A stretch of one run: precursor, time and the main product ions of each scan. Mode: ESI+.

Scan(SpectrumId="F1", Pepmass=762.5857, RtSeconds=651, mz=[130.0867, 175.1497, 189.0204, 191.0706, 197.0761, 200.1543, 306.1380, 380.1967, 390.1760, 390.1991, 432.2151, 441.2352, 474.3374, 538.3480, 539.3522, 609.4835, 650.4679, 660.5286, 695.5028, 695.5477, 696.5740, 725.5068, 726.4488, 748.1805, 758.8578, 759.2045, 760.5375, 762.5834], intensity=[6, 7, 6, 7, 7, 6, 7, 6, 8, 6, 6, 6, 9, 12, 6, 7, 18, 6, 5, 7, 8, 8, 7, 7, 6, 6, 6, 100])

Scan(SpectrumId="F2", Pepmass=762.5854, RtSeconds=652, mz=[115.9656, 155.0179, 161.0397, 215.1410, 231.1732, 246.1159, 299.1961, 306.1268, 344.1734, 376.2564, 450.3134, 599.3234, 605.4711, 633.3772, 650.4117, 650.4597, 651.4823, 658.0320, 695.4924, 695.5371, 697.3193, 725.5352, 726.5322, 727.0297, 758.8737, 759.1763, 760.5230, 762.5908], intensity=[12, 15, 12, 13, 14, 13, 14, 15, 15, 16, 12, 12, 20, 14, 13, 30, 16, 12, 18, 41, 14, 17, 25, 12, 12, 14, 19, 100])

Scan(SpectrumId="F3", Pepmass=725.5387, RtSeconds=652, mz=[120.9660, 123.1183, 177.0580, 187.0482, 203.1864, 409.2444, 411.2483, 412.2397, 427.2235, 429.2662, 433.2815, 487.3138, 513.3214, 563.4847, 565.5131, 585.4404, 586.4631, 615.4888, 669.5337, 676.6895, 685.4327, 686.3862, 690.6068, 706.1317, 721.5297, 723.5222, 723.5889, 725.5296], intensity=[10, 8, 11, 9, 9, 10, 8, 9, 13, 17, 9, 10, 16, 20, 8, 15, 11, 10, 10, 9, 21, 9, 8, 21, 14, 9, 14, 100])

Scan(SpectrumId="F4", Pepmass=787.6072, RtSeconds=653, mz=[158.9610, 185.9742, 189.0276, 216.1751, 231.2014, 252.1347, 254.1166, 316.1723, 371.2497, 398.2695, 400.2435, 533.2261, 569.2463, 572.4786, 594.3955, 645.7504, 669.5866, 671.5694, 726.5384, 727.5408, 735.1085, 739.4507, 742.1609, 784.2532, 784.5397, 785.4913, 785.6317, 787.6092], intensity=[4, 3, 3, 3, 3, 3, 5, 3, 4, 3, 3, 3, 3, 4, 3, 3, 3, 3, 4, 3, 3, 3, 3, 6, 4, 4, 5, 100])

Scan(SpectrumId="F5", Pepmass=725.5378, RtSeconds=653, mz=[120.9718, 143.0129, 164.0106, 177.0596, 194.0881, 196.0911, 257.1622, 259.0538, 289.1671, 356.2706, 376.1980, 425.3301, 429.2741, 439.2927, 460.7166, 469.3148, 513.3016, 583.5094, 603.5067, 615.4941, 676.3149, 683.4026, 683.4382, 685.4312, 686.4207, 722.6581, 723.4945, 725.5382], intensity=[9, 8, 33, 13, 7, 8, 9, 8, 9, 8, 8, 8, 9, 7, 8, 8, 8, 8, 7, 8, 7, 7, 14, 31, 11, 9, 17, 100])

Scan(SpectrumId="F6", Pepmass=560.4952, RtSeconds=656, mz=[217.0832, 220.2075, 282.2672, 283.2753, 393.3917, 446.2365, 455.5555, 479.4230, 490.4409, 496.3587, 515.2785, 525.7965, 536.3452, 553.0521, 557.5883, 558.5164, 558.5550], intensity=[80, 80, 61, 91, 86, 92, 52, 74, 33, 69, 91, 66, 100, 39, 61, 59, 51])

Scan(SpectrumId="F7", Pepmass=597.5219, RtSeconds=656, mz=[97.0712, 113.0669, 115.0421, 115.0840, 116.0723, 116.1013, 133.1032, 153.9606, 158.0814, 237.2223, 267.2429, 280.2604, 305.2769, 305.3130, 323.2726, 333.2878, 334.3086, 341.2848, 343.2153, 343.3077, 351.2680, 351.3022, 352.2878, 359.2946, 369.3116, 370.3156, 372.3521, 387.3372], intensity=[11, 9, 10, 100, 23, 10, 17, 9, 10, 17, 9, 22, 10, 16, 19, 22, 14, 11, 9, 15, 9, 41, 30, 20, 45, 23, 9, 18])

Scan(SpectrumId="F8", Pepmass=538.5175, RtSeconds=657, mz=[282.2829, 283.2799, 300.2941, 301.3022], intensity=[100, 17, 23, 6])

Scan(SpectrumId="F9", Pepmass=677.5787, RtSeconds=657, mz=[109.1049, 115.0892, 116.0737, 133.0993, 137.0720, 141.0669, 174.0836, 205.1947, 235.2103, 279.2677, 321.3172, 339.2986, 349.2951, 350.2788, 367.2695, 367.2901, 368.2719, 377.3225, 383.2947, 385.3074, 395.3350, 401.3058, 403.3130, 535.4875, 664.5557, 674.5530, 675.5294, 675.6006], intensity=[10, 95, 42, 17, 29, 12, 11, 12, 21, 11, 10, 24, 37, 17, 16, 16, 15, 21, 24, 100, 26, 17, 37, 10, 11, 18, 29, 13])

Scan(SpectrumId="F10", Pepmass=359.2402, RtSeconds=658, mz=[117.9612, 198.0106, 199.0793, 207.0994, 212.0007, 216.0484, 219.9734, 246.1261, 266.2362, 313.2704, 357.1946], intensity=[59, 100, 49, 35, 31, 35, 54, 46, 38, 41, 43])

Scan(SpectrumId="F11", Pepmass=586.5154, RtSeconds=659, mz=[135.1156, 239.2343, 254.2535, 282.2780, 282.3212, 283.1495, 283.2809, 284.2758, 300.2898, 301.2833, 308.2881, 309.3257, 311.9433, 322.3423, 330.1592, 332.2850, 334.2563, 349.3171, 374.3661, 455.0162, 500.9992, 561.2415, 580.4877, 583.2462, 584.5714, 584.6050], intensity=[7, 6, 6, 100, 6, 5, 42, 7, 43, 24, 11, 9, 7, 8, 5, 9, 8, 7, 5, 5, 8, 6, 6, 7, 5, 12])

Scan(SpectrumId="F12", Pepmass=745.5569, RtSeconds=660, mz=[101.0689, 149.1300, 151.0902, 176.9872, 195.0040, 200.0922, 205.1970, 215.0024, 257.0432, 407.3802, 433.2584, 476.2883, 485.2602, 521.2874, 521.3409, 550.4999, 565.3241, 603.4891, 627.5682, 629.5259, 633.4227, 634.4363, 635.4109, 635.4477, 679.4841, 685.5121, 742.5922, 743.5875], intensity=[8, 6, 7, 9, 11, 11, 7, 7, 7, 9, 7, 10, 9, 8, 13, 9, 9, 7, 9, 9, 42, 16, 15, 16, 7, 9, 10, 100])

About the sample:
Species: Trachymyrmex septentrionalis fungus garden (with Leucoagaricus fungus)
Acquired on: maXis
Latitude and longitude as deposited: 34.58 N, 78.45 W
Material: fungus garden
Extract: dichloromethane-methanol 2:1
Health: healthy
Setting: North Carolina (colony collection site)
Method: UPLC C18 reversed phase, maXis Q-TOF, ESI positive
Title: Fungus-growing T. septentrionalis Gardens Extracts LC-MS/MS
